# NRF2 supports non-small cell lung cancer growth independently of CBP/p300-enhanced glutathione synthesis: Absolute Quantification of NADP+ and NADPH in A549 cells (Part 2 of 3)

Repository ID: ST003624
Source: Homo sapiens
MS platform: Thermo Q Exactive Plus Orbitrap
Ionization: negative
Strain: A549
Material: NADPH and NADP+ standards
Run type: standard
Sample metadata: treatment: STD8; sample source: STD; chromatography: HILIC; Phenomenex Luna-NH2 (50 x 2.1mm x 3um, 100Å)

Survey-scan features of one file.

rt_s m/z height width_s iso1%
185 129.020 6.1e5 6 -
185 117.020 5.9e5 5 -
185 141.013 3.2e5 2 -
185 650.981 5.9e4 35 -
185 492.991 5.2e4 35 -
185 231.087 3.5e4 9 -
185 172.965 7.4e4 10 -
186 156.057 1.2e6 14 -
186 299.013 2.8e4 5 -
186 129.020 7.9e5 2 -
186 85.030 3.3e5 5 -
186 219.087 2.8e4 8 -
186 245.103 2.8e4 9 -
186 165.041 2.6e4 24 -
187 187.061 7.8e4 13 -
187 215.093 4.4e4 11 -
187 189.077 6.9e4 11 -
187 60.020 5.0e4 2 -
187 203.093 4.2e4 8 -
188 117.020 1.2e6 3 -
188 145.051 3.8e5 9 -
188 135.971 3.0e5 17 -
188 161.046 2.8e5 8 8
188 203.056 5.2e4 6 -
188 154.941 1.3e5 5 -
188 193.054 8.7e4 4 -
188 205.072 5.1e4 10 -
188 189.041 3.0e4 6 -
188 217.108 2.9e4 9 -
188 191.056 8.2e4 9 -
188 227.093 7.1e4 3 -
188 148.034 3.6e4 8 -
188 101.061 3.6e4 12 -
188 229.108 3.1e4 9 -
189 117.020 1.5e6 2 -
189 96.960 6.1e5 2 -
189 173.046 1.2e5 11 -
189 229.072 2.7e4 9 -
189 131.035 7.2e5 7 6
189 201.077 5.9e4 8 -
189 217.072 4.9e4 9 -
189 215.056 3.4e4 9 -
189 146.054 3.2e4 9 -
189 225.077 3.0e4 14 -
189 71.014 7.4e5 3 -
189 177.040 1.3e5 11 -
189 172.966 7.0e4 9 -
189 173.962 4.0e4 14 -
189 127.040 4.0e4 8 -
190 87.045 9.5e4 9 -
190 60.020 5.7e4 2 -
190 74.033 3.5e4 10 -
190 111.045 3.5e4 10 -
190 227.056 3.2e4 12 -
190 127.077 3.0e4 14 -
190 147.030 6.3e5 8 -
190 159.066 2.2e5 7 10
190 163.025 7.9e4 8 -
190 173.962 3.9e4 5 -
190 201.041 3.6e4 7 -
190 347.003 3.5e4 10 -
190 241.072 2.7e4 12 -
191 94.981 1.0e6 3 -
191 73.030 7.4e5 10 -
191 141.022 2.2e5 10 -
191 167.002 1.7e5 7 -
191 173.082 1.1e5 8 -
191 99.009 6.1e4 7 -
191 113.061 4.3e4 12 -
191 113.025 3.0e4 13 -
191 75.009 3.0e4 16 -
191 217.035 2.6e4 26 -
191 85.030 8.4e5 5 -
191 78.967 2.8e4 77 -
191 199.061 5.4e4 10 -
191 211.061 4.1e4 8 -
191 239.092 2.9e4 15 -
191 109.030 2.8e4 9 -
191 213.041 2.7e4 15 -
192 172.081 7.1e4 5 -
192 134.018 6.6e4 9 -
192 187.098 1.8e5 8 12
192 171.030 6.9e4 11 -
192 183.066 4.2e4 10 -
192 213.077 4.0e4 11 -
192 199.098 3.0e4 12 -
192 175.061 3.0e5 12 9
192 169.051 6.3e4 10 -
192 187.025 3.1e4 9 -
192 115.052 2.7e4 3 -
193 94.981 1.0e6 4 -
193 85.030 9.0e5 2 5
193 143.035 1.6e5 12 -
193 99.045 7.9e4 12 -
193 103.004 7.3e4 7 -
193 201.113 6.0e4 8 -
193 221.009 5.1e4 12 -
193 159.030 5.1e4 10 -
193 197.046 4.7e4 10 -
193 215.129 4.7e4 7 -
